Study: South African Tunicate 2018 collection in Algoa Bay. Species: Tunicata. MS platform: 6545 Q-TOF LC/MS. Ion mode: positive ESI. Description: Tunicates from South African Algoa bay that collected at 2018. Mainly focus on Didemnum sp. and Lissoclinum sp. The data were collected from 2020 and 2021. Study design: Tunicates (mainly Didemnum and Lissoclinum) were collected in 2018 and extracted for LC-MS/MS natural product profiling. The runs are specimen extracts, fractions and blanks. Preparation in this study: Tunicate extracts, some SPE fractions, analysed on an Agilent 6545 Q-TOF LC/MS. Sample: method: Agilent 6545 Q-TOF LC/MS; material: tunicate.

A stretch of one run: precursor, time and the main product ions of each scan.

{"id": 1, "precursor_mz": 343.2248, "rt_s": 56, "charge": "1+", "msms": {"53.0375": 378, "84.9597": 278, "97.0770": 449, "98.0783": 410, "109.1027": 247, "111.0910": 999, "129.0676": 498, "264.7997": 477, "274.1486": 328, "290.1394": 382}}

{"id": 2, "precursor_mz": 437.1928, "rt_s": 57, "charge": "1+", "msms": {"58.9603": 561, "86.1003": 983, "123.0391": 527, "147.1140": 869, "184.0728": 540, "185.0795": 999, "186.1265": 841, "217.1508": 827, "225.1520": 540, "270.9625": 679}}

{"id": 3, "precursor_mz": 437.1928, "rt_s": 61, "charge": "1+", "msms": {"123.0355": 118, "184.0715": 76, "209.0753": 141, "235.1282": 94, "247.0962": 83, "274.1877": 91, "280.8977": 67, "302.8836": 144, "351.1242": 80, "437.1932": 999}}

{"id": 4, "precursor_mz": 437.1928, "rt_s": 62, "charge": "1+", "msms": {"137.0575": 41, "166.0935": 50, "182.1248": 48, "184.0725": 155, "351.2172": 76, "379.3229": 49, "379.7748": 43, "422.3148": 54, "423.1953": 52, "437.1929": 999}}

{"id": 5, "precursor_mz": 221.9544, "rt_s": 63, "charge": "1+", "msms": {"69.0444": 199, "87.0233": 293, "88.0298": 845, "115.0404": 999, "116.0240": 199, "116.0464": 261, "117.0687": 203, "141.9106": 286, "166.9480": 368, "168.9454": 360}}

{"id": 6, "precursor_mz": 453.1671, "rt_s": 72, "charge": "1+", "msms": {"89.0595": 9, "91.0555": 15, "98.0664": 14, "136.1195": 11, "184.0711": 8, "185.0212": 14, "253.1008": 19, "382.2922": 9, "408.0169": 10, "453.1668": 999}}

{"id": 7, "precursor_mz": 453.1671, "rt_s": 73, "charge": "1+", "msms": {"89.0592": 11, "123.0790": 6, "184.0736": 19, "185.9702": 9, "191.1408": 11, "325.1595": 9, "423.7999": 15, "453.1671": 999}}

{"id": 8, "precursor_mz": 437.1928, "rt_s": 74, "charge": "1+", "msms": {"91.0519": 129, "113.0581": 52, "129.0896": 72, "143.0615": 140, "184.0714": 136, "201.1263": 33, "225.1228": 112, "287.0380": 32, "303.1199": 97, "437.1924": 999}}

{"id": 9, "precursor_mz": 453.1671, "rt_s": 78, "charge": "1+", "msms": {"59.0477": 155, "86.0945": 489, "104.1061": 199, "123.0391": 113, "263.1035": 159, "290.2077": 190, "327.1366": 241, "341.8103": 154, "360.2365": 148, "453.1674": 999}}

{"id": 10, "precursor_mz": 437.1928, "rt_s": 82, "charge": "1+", "msms": {"57.0691": 574, "81.0688": 849, "84.9098": 902, "86.0910": 897, "98.9832": 999, "111.0793": 952, "124.0273": 693, "182.1077": 420, "184.0732": 500, "276.8189": 427}}

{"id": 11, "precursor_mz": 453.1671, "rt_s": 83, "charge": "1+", "msms": {"123.0386": 46, "181.0452": 295, "184.0722": 255, "223.1297": 68, "312.2689": 98, "315.0934": 90, "318.7932": 34, "338.1778": 144, "422.2501": 98, "453.1653": 999}}

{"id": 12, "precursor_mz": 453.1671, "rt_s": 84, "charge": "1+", "msms": {"86.0900": 453, "104.1059": 866, "168.1088": 678, "184.0696": 242, "205.0844": 548, "252.1642": 999, "407.2354": 275, "418.2348": 299, "421.3266": 706, "453.1607": 744}}

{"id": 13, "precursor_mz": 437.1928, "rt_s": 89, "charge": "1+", "msms": {"57.0326": 62, "99.0798": 37, "142.0248": 19, "184.0737": 126, "210.1856": 59, "248.2041": 19, "281.2196": 36, "368.1648": 41, "397.2147": 34, "437.1931": 999}}

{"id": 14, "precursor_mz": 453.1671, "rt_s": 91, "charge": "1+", "msms": {"57.0335": 278, "166.0892": 339, "168.0182": 146, "184.0711": 243, "212.2006": 123, "391.0887": 319, "393.2345": 90, "426.2628": 226, "429.1646": 203, "453.1683": 999}}

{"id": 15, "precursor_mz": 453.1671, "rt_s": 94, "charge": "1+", "msms": {"72.0799": 102, "137.0463": 71, "184.0706": 69, "248.1037": 11, "283.2026": 57, "346.1665": 31, "419.7776": 23, "424.2745": 16, "446.2737": 46, "453.1660": 999}}

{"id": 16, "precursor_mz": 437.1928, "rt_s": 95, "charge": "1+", "msms": {"73.0634": 621, "184.0727": 329, "206.0554": 291, "294.1232": 221, "303.1261": 599, "311.8131": 201, "358.2120": 222, "360.8336": 200, "406.3085": 286, "437.1920": 999}}

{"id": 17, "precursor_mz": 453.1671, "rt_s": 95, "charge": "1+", "msms": {"86.0972": 287, "125.0950": 999, "137.0336": 450, "149.1310": 817, "196.1066": 348, "222.0167": 593, "227.1733": 339, "297.1835": 179, "310.9376": 167, "365.2816": 310}}

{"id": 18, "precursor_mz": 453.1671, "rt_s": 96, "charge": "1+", "msms": {"101.0593": 369, "138.0408": 229, "151.1114": 579, "164.9218": 351, "184.0730": 423, "337.2020": 266, "351.2502": 906, "420.7605": 235, "421.2816": 352, "453.1667": 999}}

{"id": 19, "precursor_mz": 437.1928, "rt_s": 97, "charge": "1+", "msms": {"68.0486": 354, "86.0940": 439, "184.0710": 328, "205.0784": 244, "259.0896": 147, "264.2788": 134, "281.1359": 161, "303.1208": 850, "391.2936": 446, "437.1949": 999}}

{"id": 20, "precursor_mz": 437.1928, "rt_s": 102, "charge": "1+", "msms": {"97.0637": 34, "138.0901": 40, "184.0728": 55, "185.1159": 65, "229.0814": 22, "248.2433": 17, "267.1219": 55, "353.2062": 52, "381.1095": 24, "437.1935": 999}}

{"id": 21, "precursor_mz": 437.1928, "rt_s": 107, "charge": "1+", "msms": {"87.8699": 59, "137.0460": 191, "184.0725": 103, "303.1171": 141, "307.2436": 84, "396.7910": 155, "403.2835": 138, "413.1950": 57, "422.0973": 68, "437.1945": 999}}

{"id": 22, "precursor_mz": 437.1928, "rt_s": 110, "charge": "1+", "msms": {"76.0762": 139, "102.0668": 231, "169.0461": 88, "186.0779": 92, "213.0125": 235, "286.1015": 85, "304.9948": 118, "305.1801": 82, "419.2886": 88, "437.1932": 999}}

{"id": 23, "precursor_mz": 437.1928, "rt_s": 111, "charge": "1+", "msms": {"57.0691": 92, "184.0700": 76, "303.1202": 131, "339.0719": 35, "359.8975": 47, "395.3255": 46, "397.1587": 51, "406.2904": 73, "411.3174": 54, "437.1929": 999}}

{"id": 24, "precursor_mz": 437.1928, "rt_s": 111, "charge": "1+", "msms": {"58.9585": 268, "86.0939": 276, "124.9997": 743, "136.0626": 745, "170.0992": 403, "184.0728": 968, "232.1375": 418, "274.9299": 637, "320.3052": 999, "337.1511": 391}}

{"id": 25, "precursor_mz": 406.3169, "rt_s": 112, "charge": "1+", "msms": {"103.0378": 167, "136.0627": 544, "184.0727": 999, "206.0550": 201, "348.2058": 165, "360.8726": 172, "362.9348": 327, "374.2906": 157, "375.2887": 290, "406.3163": 407}}

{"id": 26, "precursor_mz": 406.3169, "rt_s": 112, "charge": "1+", "msms": {"79.0536": 363, "94.0403": 999, "119.0351": 440, "125.0020": 328, "136.0592": 313, "137.0623": 300, "152.0626": 513, "158.0712": 409, "217.0102": 422, "236.0873": 261}}

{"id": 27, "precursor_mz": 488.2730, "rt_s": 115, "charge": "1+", "msms": {"73.0634": 156, "80.0546": 387, "89.1091": 159, "103.0375": 999, "124.9976": 214, "179.1174": 204, "445.2303": 450, "447.2333": 242, "456.7860": 149, "488.2735": 392}}

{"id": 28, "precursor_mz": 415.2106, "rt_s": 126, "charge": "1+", "msms": {"59.0713": 126, "74.9378": 112, "84.9570": 120, "86.0976": 208, "91.0524": 123, "104.1056": 105, "119.0849": 999, "124.9975": 207, "159.0313": 97, "277.1830": 99}}

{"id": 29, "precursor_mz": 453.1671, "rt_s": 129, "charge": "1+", "msms": {"104.1055": 470, "151.0767": 243, "184.0746": 454, "235.0945": 398, "359.2639": 498, "361.0861": 192, "371.2578": 186, "426.3051": 189, "426.3337": 210, "453.1639": 999}}

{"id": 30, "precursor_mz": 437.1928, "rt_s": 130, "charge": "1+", "msms": {"60.0820": 802, "69.0333": 719, "98.9829": 728, "102.0904": 931, "185.0926": 638, "260.0974": 670, "261.1457": 524, "291.8242": 853, "303.1198": 999, "437.1950": 888}}

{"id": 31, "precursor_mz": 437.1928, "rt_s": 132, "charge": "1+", "msms": {"184.0746": 12, "271.0704": 38, "303.1163": 38, "353.1655": 17, "437.1922": 999}}

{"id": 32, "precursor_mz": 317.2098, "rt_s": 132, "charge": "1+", "msms": {"90.9776": 566, "149.1311": 720, "149.1475": 172, "151.1151": 143, "203.1405": 315, "237.1613": 255, "260.9051": 88, "262.1471": 500, "299.8312": 237, "317.2066": 999}}

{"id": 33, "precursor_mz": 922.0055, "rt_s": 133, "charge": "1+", "msms": {"439.1481": 73, "536.8145": 27, "820.3262": 204, "851.5359": 102, "863.4565": 51, "864.8350": 175, "877.9138": 27, "885.5082": 44, "913.7661": 14, "922.0057": 999}}

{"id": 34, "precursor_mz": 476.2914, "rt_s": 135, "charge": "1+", "msms": {"89.0594": 920, "133.0844": 999, "150.0548": 711, "163.0185": 485, "177.0287": 458, "177.1103": 772, "184.0727": 742, "309.2001": 647, "433.2322": 480, "459.2758": 507}}

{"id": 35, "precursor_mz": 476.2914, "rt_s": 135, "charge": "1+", "msms": {"55.0530": 522, "57.0331": 999, "86.0944": 569, "89.0609": 425, "122.0316": 381, "139.1093": 352, "143.0868": 557, "145.0640": 524, "189.0210": 552, "313.2701": 440}}

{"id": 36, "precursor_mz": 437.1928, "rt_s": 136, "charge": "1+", "msms": {"103.0533": 124, "119.0818": 54, "134.0886": 142, "173.0184": 42, "184.0726": 115, "229.1968": 45, "332.2160": 37, "361.1242": 44, "375.9132": 71, "437.1922": 999}}

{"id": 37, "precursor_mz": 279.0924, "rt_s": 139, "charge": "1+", "msms": {"194.0851": 522, "197.1393": 300, "201.0475": 726, "202.0490": 380, "217.8629": 423, "218.8219": 490, "220.8742": 307, "225.9583": 477, "253.1903": 244, "279.0906": 999}}

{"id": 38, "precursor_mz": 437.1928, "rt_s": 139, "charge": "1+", "msms": {"96.9198": 53, "184.0746": 55, "310.1066": 80, "337.1932": 57, "346.7750": 95, "355.2107": 117, "372.8602": 33, "409.1464": 122, "423.1535": 155, "437.1924": 999}}

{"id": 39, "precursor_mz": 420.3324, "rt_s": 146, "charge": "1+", "msms": {"111.1161": 204, "136.0627": 218, "167.0675": 181, "184.0736": 423, "341.2604": 144, "388.3040": 224, "403.3467": 126, "403.6679": 194, "405.1354": 112, "420.3323": 999}}

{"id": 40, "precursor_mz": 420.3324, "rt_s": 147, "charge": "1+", "msms": {"104.1073": 325, "133.0853": 486, "136.0599": 999, "163.9500": 237, "184.0731": 398, "222.1338": 218, "244.0964": 207, "258.8283": 456, "411.7110": 524, "420.3307": 655}}

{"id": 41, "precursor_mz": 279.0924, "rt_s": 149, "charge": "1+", "msms": {"107.0838": 202, "135.1136": 107, "147.1136": 25, "151.0418": 154, "201.0480": 176, "211.1459": 178, "213.0771": 119, "215.1399": 123, "252.1432": 34, "279.0900": 999}}

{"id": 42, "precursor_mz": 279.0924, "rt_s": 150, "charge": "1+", "msms": {"147.0637": 208, "179.1048": 33, "198.9291": 23, "201.0430": 274, "202.0475": 601, "211.8814": 89, "253.8753": 104, "279.0912": 999}}

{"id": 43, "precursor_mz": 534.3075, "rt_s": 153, "msms": {"103.0387": 860, "133.0847": 999, "147.0664": 862, "155.0620": 837, "184.0727": 387, "255.1002": 526, "262.2218": 769, "432.2296": 659, "453.7770": 336, "518.2861": 462}}

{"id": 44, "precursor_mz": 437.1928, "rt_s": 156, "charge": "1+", "msms": {"62.0590": 265, "85.1007": 178, "107.0841": 181, "128.9726": 210, "184.0754": 277, "266.2829": 176, "393.3053": 167, "394.3132": 156, "419.2008": 193, "437.1948": 999}}

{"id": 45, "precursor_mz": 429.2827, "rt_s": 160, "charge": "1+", "msms": {"125.0004": 355, "125.0122": 91, "133.0643": 534, "137.0420": 225, "142.9359": 999, "142.9625": 53, "151.0726": 422, "166.0734": 417, "260.7816": 145}}

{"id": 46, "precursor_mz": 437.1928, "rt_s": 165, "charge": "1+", "msms": {"59.0604": 305, "60.0546": 124, "83.0483": 386, "137.0431": 220, "180.9746": 170, "184.0727": 194, "303.1195": 62, "338.1905": 280, "368.8529": 189, "437.1906": 999}}

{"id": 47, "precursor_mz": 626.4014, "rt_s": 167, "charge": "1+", "msms": {"86.0964": 178, "128.0664": 29, "184.0725": 999, "208.1593": 42, "221.1357": 16, "392.2771": 21, "411.2158": 41, "470.2672": 39, "571.2603": 21, "626.4006": 645}}

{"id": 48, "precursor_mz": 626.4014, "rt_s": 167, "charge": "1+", "msms": {"60.0796": 99, "86.0960": 283, "87.0996": 54, "105.1097": 69, "124.9980": 105, "137.0434": 60, "152.9018": 19, "166.0667": 46, "167.0651": 62, "184.0733": 999}}

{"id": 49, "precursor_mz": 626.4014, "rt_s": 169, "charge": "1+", "msms": {"137.0458": 33, "184.0719": 999, "185.0780": 82, "243.1466": 42, "337.2150": 82, "402.7079": 126, "445.0808": 38, "537.7239": 33, "610.4435": 89, "626.4028": 912}}

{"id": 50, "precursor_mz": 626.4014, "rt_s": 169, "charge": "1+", "msms": {"86.0962": 202, "124.9970": 73, "184.0732": 999, "185.0788": 106, "186.0748": 35, "203.0889": 86, "242.1376": 40, "444.3445": 49, "461.2209": 52, "562.3029": 31}}

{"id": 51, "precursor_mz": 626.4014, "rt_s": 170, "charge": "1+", "msms": {"61.0828": 54, "86.0950": 163, "125.0003": 109, "166.0644": 46, "184.0745": 999, "185.0760": 178, "186.0774": 93, "197.1345": 35, "445.3426": 73, "542.0213": 51}}

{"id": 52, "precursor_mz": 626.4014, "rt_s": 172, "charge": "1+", "msms": {"104.1064": 151, "133.0883": 69, "184.0735": 999, "186.0747": 109, "271.2788": 150, "482.2075": 75, "484.2731": 77, "581.2932": 69, "602.7028": 137, "626.3996": 873}}

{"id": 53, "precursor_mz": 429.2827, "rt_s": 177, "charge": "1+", "msms": {"119.0837": 112, "154.0492": 206, "159.0265": 999, "167.1046": 107, "185.0759": 122, "295.1873": 109, "333.2941": 150, "383.1839": 101, "397.2562": 260, "398.2551": 107}}

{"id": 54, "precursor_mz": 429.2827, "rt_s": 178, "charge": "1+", "msms": {"57.0715": 173, "70.0648": 181, "97.9674": 165, "99.0451": 397, "125.0011": 180, "131.0482": 999, "221.0092": 144, "222.9706": 166, "236.8559": 132, "259.0783": 114}}

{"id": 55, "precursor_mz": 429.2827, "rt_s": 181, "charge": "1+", "msms": {"86.0955": 999, "89.0576": 378, "133.0840": 34, "151.0040": 458, "159.0246": 284, "173.0940": 233, "190.0702": 634, "283.1136": 290, "308.8535": 545, "311.9994": 420}}

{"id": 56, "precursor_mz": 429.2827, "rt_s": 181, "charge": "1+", "msms": {"67.0530": 612, "69.0330": 350, "69.0687": 110, "86.0961": 560, "107.0840": 867, "137.0458": 999, "137.1190": 27, "142.0783": 624, "169.0998": 525, "278.1723": 952}}

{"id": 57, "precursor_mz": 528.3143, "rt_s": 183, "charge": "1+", "msms": {"89.0593": 202, "124.0443": 99, "184.0741": 398, "226.8891": 236, "314.1682": 98, "412.2703": 615, "452.2195": 129, "469.0012": 179, "469.3752": 165, "528.3123": 999}}

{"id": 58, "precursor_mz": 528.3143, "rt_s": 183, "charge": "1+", "msms": {"86.0946": 410, "147.1155": 520, "174.0356": 999, "184.0731": 304, "243.1460": 286, "368.2456": 519, "412.2684": 895, "413.2050": 575, "413.2737": 304, "484.3134": 259}}

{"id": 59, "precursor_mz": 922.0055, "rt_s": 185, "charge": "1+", "msms": {"212.1739": 59, "351.1709": 159, "714.4235": 75, "721.4152": 33, "750.3351": 32, "866.4271": 70, "889.5536": 24, "892.3412": 48, "899.4839": 51, "922.0074": 999}}

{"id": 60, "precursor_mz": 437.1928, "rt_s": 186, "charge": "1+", "msms": {"97.0993": 171, "123.0795": 182, "127.1116": 131, "133.0843": 110, "181.0821": 163, "184.0729": 131, "185.0746": 167, "266.2829": 149, "378.1718": 92, "437.1916": 999}}

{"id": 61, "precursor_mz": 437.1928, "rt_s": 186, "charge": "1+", "msms": {"77.0062": 539, "86.0946": 999, "115.0743": 142, "124.9977": 427, "138.0893": 193, "209.1325": 453, "266.2823": 323, "272.1952": 176, "367.3138": 261, "437.1923": 319}}

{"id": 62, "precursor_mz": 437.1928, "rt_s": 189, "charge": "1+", "msms": {"87.0425": 78, "124.0806": 90, "151.1452": 61, "177.1127": 97, "184.0730": 133, "210.1863": 42, "232.0578": 93, "266.2817": 43, "398.2055": 46, "437.1913": 999}}

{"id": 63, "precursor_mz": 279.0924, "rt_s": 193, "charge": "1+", "msms": {"81.0328": 253, "144.9272": 66, "152.9658": 60, "191.8677": 79, "194.1648": 47, "201.0449": 462, "202.0486": 32, "217.8655": 40, "250.2518": 38, "279.0908": 999}}

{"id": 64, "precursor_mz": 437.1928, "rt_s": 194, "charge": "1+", "msms": {"86.0967": 476, "94.0636": 999, "94.0743": 211, "124.9998": 690, "134.0373": 340, "207.0085": 524, "219.0016": 319, "260.0598": 240, "286.0979": 558, "349.3484": 498}}

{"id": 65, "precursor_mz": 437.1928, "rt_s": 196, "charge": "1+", "msms": {"83.0864": 43, "131.0257": 56, "137.0457": 75, "141.0642": 84, "184.0723": 128, "349.2625": 20, "437.1935": 999}}

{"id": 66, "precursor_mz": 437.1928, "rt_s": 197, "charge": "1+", "msms": {"86.0983": 999, "125.0005": 849, "137.0439": 650, "167.9678": 399, "184.0735": 714, "214.1058": 550, "273.1936": 482, "277.0666": 646, "306.3045": 449, "359.2972": 381}}

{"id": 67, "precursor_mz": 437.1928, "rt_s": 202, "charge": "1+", "msms": {"184.0718": 394, "245.1150": 143, "295.0800": 100, "308.1046": 77, "325.1054": 130, "371.1701": 102, "394.2618": 148, "401.1172": 85, "420.3375": 91, "437.1905": 999}}

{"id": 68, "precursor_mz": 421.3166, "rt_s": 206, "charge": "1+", "msms": {"58.0733": 172, "82.0514": 575, "84.0796": 295, "96.0828": 116, "104.1059": 312, "123.0905": 450, "137.0461": 999, "179.0819": 59, "206.0388": 51, "261.0902": 92}}

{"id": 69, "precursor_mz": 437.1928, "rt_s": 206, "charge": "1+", "msms": {"89.0602": 74, "138.0912": 80, "184.0725": 152, "255.2673": 69, "296.1469": 99, "303.2110": 74, "355.2942": 46, "397.7649": 66, "402.3338": 91, "437.1919": 999}}

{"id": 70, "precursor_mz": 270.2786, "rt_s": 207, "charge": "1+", "msms": {"58.0655": 250, "90.9761": 235, "123.1160": 227, "169.0963": 236, "191.1058": 217, "204.1443": 264, "212.2357": 248, "214.0953": 200, "217.0830": 246, "270.2769": 999}}

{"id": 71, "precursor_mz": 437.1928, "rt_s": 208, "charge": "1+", "msms": {"55.0551": 317, "86.0945": 592, "135.0528": 654, "162.9493": 440, "175.1216": 430, "176.0947": 999, "209.1237": 178, "222.1243": 200, "242.0779": 109, "352.2590": 514}}

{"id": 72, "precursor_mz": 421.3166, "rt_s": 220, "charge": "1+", "msms": {"95.0848": 34, "97.1005": 48, "101.0938": 30, "125.1351": 20, "137.0454": 999, "138.0483": 86, "267.2644": 34, "339.1760": 35, "393.2762": 20, "421.3176": 234}}

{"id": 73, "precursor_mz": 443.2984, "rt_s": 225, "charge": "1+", "msms": {"55.0529": 127, "86.0953": 371, "89.0581": 568, "119.0837": 276, "132.0791": 133, "142.9372": 74, "159.0260": 999, "321.1724": 78, "411.2766": 207, "412.2775": 160}}

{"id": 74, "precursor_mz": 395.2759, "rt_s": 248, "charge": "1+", "msms": {"59.0494": 104, "137.0426": 40, "193.1569": 42, "222.0108": 36, "236.0931": 34, "242.9727": 56, "276.0247": 85, "295.0482": 33, "379.1875": 60, "395.2753": 999}}

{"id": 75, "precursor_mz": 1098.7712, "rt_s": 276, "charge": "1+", "msms": {"89.0594": 55, "115.0743": 30, "133.0851": 69, "177.1111": 94, "309.1891": 26, "397.2418": 23, "441.2713": 25, "899.5364": 68, "900.5468": 27, "1098.7711": 999}}

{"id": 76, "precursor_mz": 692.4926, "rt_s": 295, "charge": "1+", "msms": {"89.0580": 935, "131.0681": 612, "161.1163": 599, "184.0727": 999, "191.1033": 381, "262.1038": 420, "675.4612": 619, "676.4689": 331, "677.4639": 302, "692.4871": 377}}

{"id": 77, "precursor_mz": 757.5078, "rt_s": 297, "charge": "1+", "msms": {"184.0726": 960, "185.0770": 227, "211.1309": 171, "309.1888": 195, "551.4393": 233, "656.3759": 186, "729.3802": 156, "739.5485": 124, "743.5687": 138, "757.5162": 999}}

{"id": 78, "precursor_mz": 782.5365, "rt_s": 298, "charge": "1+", "msms": {"133.0842": 96, "177.1152": 133, "184.0727": 244, "257.1759": 78, "303.9830": 134, "437.1744": 86, "460.2820": 82, "600.4526": 77, "767.8790": 112, "782.5393": 999}}

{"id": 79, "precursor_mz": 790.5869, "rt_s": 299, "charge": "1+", "msms": {"89.0602": 643, "133.0849": 620, "184.0726": 525, "221.1361": 269, "283.2621": 198, "591.3595": 741, "592.3666": 284, "593.3689": 236, "742.3748": 174, "790.5884": 999}}

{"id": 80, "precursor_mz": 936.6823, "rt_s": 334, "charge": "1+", "msms": {"87.0418": 69, "89.0597": 164, "133.0852": 215, "177.1114": 203, "394.1479": 82, "723.4320": 131, "724.4359": 74, "725.4453": 52, "884.7068": 67, "936.6791": 999}}

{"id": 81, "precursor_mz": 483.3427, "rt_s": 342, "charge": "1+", "msms": {"133.0852": 394, "134.0889": 189, "160.0828": 129, "165.0898": 139, "231.1323": 239, "332.1016": 183, "355.1536": 133, "406.3174": 198, "422.1595": 243, "483.3466": 999}}

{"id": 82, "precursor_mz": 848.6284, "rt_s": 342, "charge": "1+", "msms": {"135.0904": 148, "145.0980": 138, "184.0714": 162, "221.1353": 132, "266.1634": 134, "309.1870": 183, "627.4132": 167, "635.3840": 321, "657.7040": 185, "848.6277": 999}}

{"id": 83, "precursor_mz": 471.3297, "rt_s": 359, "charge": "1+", "msms": {"87.0420": 53, "112.0833": 81, "159.0259": 62, "184.0725": 34, "325.2161": 35, "341.1493": 23, "430.1758": 26, "435.3289": 39, "439.3016": 41, "471.3292": 999}}

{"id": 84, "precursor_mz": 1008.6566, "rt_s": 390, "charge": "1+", "msms": {"86.0952": 724, "184.0724": 422, "201.1211": 844, "229.1186": 999, "245.1850": 422, "437.3007": 744, "441.2758": 551, "685.4438": 879, "859.5478": 460, "1008.6597": 441}}

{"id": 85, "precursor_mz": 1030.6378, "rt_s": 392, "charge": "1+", "msms": {"123.1165": 153, "183.1362": 111, "184.0726": 112, "391.2667": 151, "463.2498": 236, "481.2566": 245, "786.4659": 112, "804.4709": 228, "918.5525": 148, "1030.6382": 999}}

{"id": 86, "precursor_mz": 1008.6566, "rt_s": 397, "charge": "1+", "msms": {"83.0844": 577, "184.0695": 347, "227.1842": 310, "600.3433": 289, "650.4080": 304, "681.4730": 325, "685.4474": 303, "685.4767": 270, "873.4407": 335, "1008.6542": 999}}

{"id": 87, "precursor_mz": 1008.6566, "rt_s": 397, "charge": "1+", "msms": {"84.0433": 920, "85.0471": 468, "131.0450": 314, "184.0733": 999, "185.0746": 579, "229.0683": 640, "246.1875": 639, "254.1907": 416, "289.2105": 319, "335.1803": 361}}

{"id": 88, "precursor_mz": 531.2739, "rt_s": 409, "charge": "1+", "msms": {"89.0596": 22, "111.0434": 19, "119.0853": 999, "120.0886": 109, "133.0640": 148, "145.0996": 25, "263.1274": 16, "277.1046": 12, "349.2332": 12, "531.2719": 46}}

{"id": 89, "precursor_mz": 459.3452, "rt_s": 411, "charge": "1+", "msms": {"111.1158": 61, "131.0836": 50, "135.1170": 188, "161.0954": 109, "179.1058": 999, "180.1101": 103, "187.1108": 43, "193.1548": 59, "221.1373": 71, "423.2400": 43}}

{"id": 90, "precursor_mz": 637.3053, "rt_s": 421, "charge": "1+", "msms": {"57.0691": 15, "113.0585": 10, "337.0241": 19, "393.0846": 28, "469.1158": 13, "525.1801": 85, "581.2429": 636, "582.2454": 198, "583.2454": 23, "637.3057": 999}}

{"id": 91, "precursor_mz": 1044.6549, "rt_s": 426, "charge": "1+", "msms": {"155.1058": 94, "184.0731": 55, "250.1733": 34, "334.1382": 48, "377.2210": 31, "477.2997": 41, "800.4814": 51, "931.5714": 53, "1008.5732": 31, "1044.6547": 999}}

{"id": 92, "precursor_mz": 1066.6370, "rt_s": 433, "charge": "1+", "msms": {"204.1336": 22, "289.1464": 59, "311.2585": 79, "430.1504": 39, "624.7212": 83, "624.7682": 17, "658.3976": 12, "724.4495": 59, "1035.6134": 44, "1066.6367": 999}}

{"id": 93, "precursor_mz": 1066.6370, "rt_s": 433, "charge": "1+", "msms": {"184.0729": 431, "271.1632": 386, "504.2433": 260, "616.3217": 255, "724.4612": 838, "822.4493": 333, "1048.6213": 271, "1049.6281": 347, "1050.6304": 270, "1066.6368": 999}}

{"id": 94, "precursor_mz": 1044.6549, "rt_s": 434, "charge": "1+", "msms": {"145.0641": 25, "435.2844": 29, "482.2672": 40, "490.3487": 25, "590.4383": 27, "800.4731": 45, "931.5676": 32, "965.6186": 30, "1011.0938": 43, "1044.6543": 999}}

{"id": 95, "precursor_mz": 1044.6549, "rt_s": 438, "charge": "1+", "msms": {"137.0947": 107, "184.0727": 243, "259.1686": 144, "312.1284": 116, "402.1856": 131, "619.4382": 82, "807.1814": 79, "955.6151": 85, "1012.6284": 128, "1044.6554": 999}}

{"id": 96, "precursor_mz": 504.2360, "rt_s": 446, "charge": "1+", "msms": {"170.9314": 24, "189.0292": 36, "232.1156": 26, "250.1242": 120, "251.1275": 40, "282.1515": 999, "283.1536": 123, "284.1481": 83, "367.2423": 22, "378.0921": 23}}

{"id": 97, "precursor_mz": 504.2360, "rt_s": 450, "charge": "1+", "msms": {"133.0852": 31, "177.1130": 32, "191.1044": 32, "208.1680": 36, "250.1264": 226, "282.1514": 999, "283.1529": 163, "284.1514": 44, "378.0940": 51, "379.0988": 29}}

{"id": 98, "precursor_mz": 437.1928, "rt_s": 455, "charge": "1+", "msms": {"84.0813": 204, "125.0945": 94, "151.0945": 178, "177.1118": 158, "195.1008": 169, "239.1462": 121, "245.1154": 204, "283.1717": 120, "382.3069": 140, "437.1917": 999}}

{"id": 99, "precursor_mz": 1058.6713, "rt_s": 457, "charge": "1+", "msms": {"184.0724": 17, "267.1643": 27, "565.6965": 23, "707.4304": 21, "742.5046": 21, "814.4869": 26, "945.5720": 30, "1019.1725": 16, "1023.4382": 24, "1058.6693": 999}}

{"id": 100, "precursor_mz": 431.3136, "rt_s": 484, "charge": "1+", "msms": {"57.0702": 38, "71.0866": 40, "77.0375": 37, "113.0954": 39, "119.0854": 138, "133.0972": 48, "135.0804": 118, "137.0924": 48, "139.1096": 37, "179.1062": 999}}

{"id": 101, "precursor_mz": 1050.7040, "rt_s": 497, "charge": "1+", "msms": {"423.3095": 167, "441.2652": 154, "442.2729": 135, "661.1694": 216, "685.4481": 298, "686.4517": 132, "891.5991": 148, "911.4964": 141, "1032.0094": 128, "1050.6982": 999}}

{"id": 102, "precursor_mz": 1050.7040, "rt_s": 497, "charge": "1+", "msms": {"184.0699": 483, "229.1186": 316, "366.2615": 714, "418.2837": 316, "432.2078": 334, "526.3574": 522, "685.4475": 999, "686.4531": 406, "1032.6931": 308, "1050.6957": 325}}

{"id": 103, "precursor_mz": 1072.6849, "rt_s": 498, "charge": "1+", "msms": {"79.0530": 140, "86.0951": 131, "93.0698": 88, "192.0649": 94, "388.2498": 149, "589.2733": 122, "686.4855": 99, "830.5104": 99, "959.5926": 106, "1072.6858": 999}}

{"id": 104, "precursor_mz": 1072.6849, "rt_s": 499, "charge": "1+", "msms": {"111.0793": 203, "134.0648": 249, "155.1062": 278, "184.0709": 195, "197.1309": 206, "335.1040": 178, "633.2936": 200, "676.3174": 190, "716.4211": 168, "1072.6836": 999}}

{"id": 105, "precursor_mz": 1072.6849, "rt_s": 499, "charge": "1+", "msms": {"123.1178": 178, "184.0725": 262, "191.1017": 332, "212.1554": 235, "445.1769": 170, "687.4418": 259, "828.5103": 202, "866.4954": 178, "959.6086": 157, "1072.6854": 999}}

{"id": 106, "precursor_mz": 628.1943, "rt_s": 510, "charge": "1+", "msms": {"223.0633": 406, "224.0654": 154, "355.0689": 959, "356.0678": 320, "357.0674": 144, "371.0997": 999, "372.1024": 546, "373.0992": 223, "429.0875": 233, "445.1199": 188}}

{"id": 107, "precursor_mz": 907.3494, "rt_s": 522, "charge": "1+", "msms": {"64.9771": 8, "184.0739": 9, "239.1239": 7, "391.0331": 13, "407.2634": 8, "453.2196": 15, "498.3738": 12, "872.6072": 6, "905.8445": 7, "907.3483": 999}}

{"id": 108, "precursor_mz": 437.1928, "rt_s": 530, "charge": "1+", "msms": {"57.0689": 688, "67.0555": 615, "89.0598": 455, "95.0831": 515, "113.9622": 245, "135.1153": 252, "139.0378": 258, "189.0710": 359, "313.2161": 714, "437.1887": 999}}

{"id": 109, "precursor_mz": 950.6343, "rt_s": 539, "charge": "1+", "msms": {"259.1685": 999, "260.1733": 117, "638.4012": 59, "803.4694": 110, "804.4715": 91, "842.5248": 92, "859.5361": 56, "861.5397": 57, "916.5966": 72, "950.6303": 237}}

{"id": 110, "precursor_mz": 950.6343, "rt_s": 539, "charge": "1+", "msms": {"153.0357": 26, "204.1108": 24, "258.1452": 25, "259.1692": 999, "260.1710": 276, "261.1745": 25, "347.1327": 35, "453.2334": 23, "633.3721": 25, "695.2343": 29}}

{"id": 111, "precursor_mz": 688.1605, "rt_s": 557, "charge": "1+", "msms": {"223.0621": 659, "415.0356": 661, "489.0556": 769, "490.0520": 638, "505.0854": 922, "507.0854": 577, "637.0887": 584, "638.0901": 604, "639.0900": 554, "653.1224": 999}}

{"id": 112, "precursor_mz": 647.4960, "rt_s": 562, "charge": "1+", "msms": {"83.0847": 203, "266.1708": 616, "311.2940": 963, "335.1927": 999, "337.1630": 201, "341.0138": 228, "382.3312": 269, "383.3338": 274, "443.2975": 197, "647.4885": 737}}

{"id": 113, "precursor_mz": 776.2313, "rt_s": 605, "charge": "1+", "msms": {"223.0644": 147, "281.0498": 329, "355.0702": 400, "371.0989": 999, "372.1023": 420, "429.0855": 401, "430.0864": 306, "445.1181": 295, "446.1222": 373, "503.1077": 180}}

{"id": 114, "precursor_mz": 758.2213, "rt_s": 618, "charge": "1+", "msms": {"221.0836": 332, "281.0501": 906, "282.0522": 389, "429.0871": 525, "430.0878": 485, "431.0832": 222, "503.1071": 999, "504.1105": 310, "505.1017": 245, "758.2197": 824}}

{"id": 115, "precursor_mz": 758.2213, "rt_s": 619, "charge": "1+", "msms": {"221.0835": 195, "281.0500": 999, "282.0516": 277, "341.0158": 245, "355.0674": 196, "429.0905": 310, "430.0873": 216, "503.1058": 623, "504.1081": 463, "758.2217": 841}}

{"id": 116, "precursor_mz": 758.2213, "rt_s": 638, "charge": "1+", "msms": {"281.0513": 999, "282.0520": 418, "355.0693": 501, "415.0363": 278, "429.0865": 569, "430.0909": 400, "503.1069": 694, "504.1069": 477, "505.1051": 275, "758.2192": 801}}

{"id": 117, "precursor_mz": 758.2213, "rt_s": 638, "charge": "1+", "msms": {"73.0462": 616, "147.0643": 707, "221.0837": 350, "281.0504": 999, "282.0515": 160, "341.0161": 576, "342.0165": 210, "355.0693": 162, "415.0362": 173, "416.0358": 173}}

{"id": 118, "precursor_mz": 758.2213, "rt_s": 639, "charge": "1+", "msms": {"221.0841": 370, "281.0501": 999, "282.0500": 298, "341.0151": 275, "429.0871": 579, "430.0866": 352, "431.0829": 290, "503.1071": 562, "504.1067": 381, "758.2205": 662}}
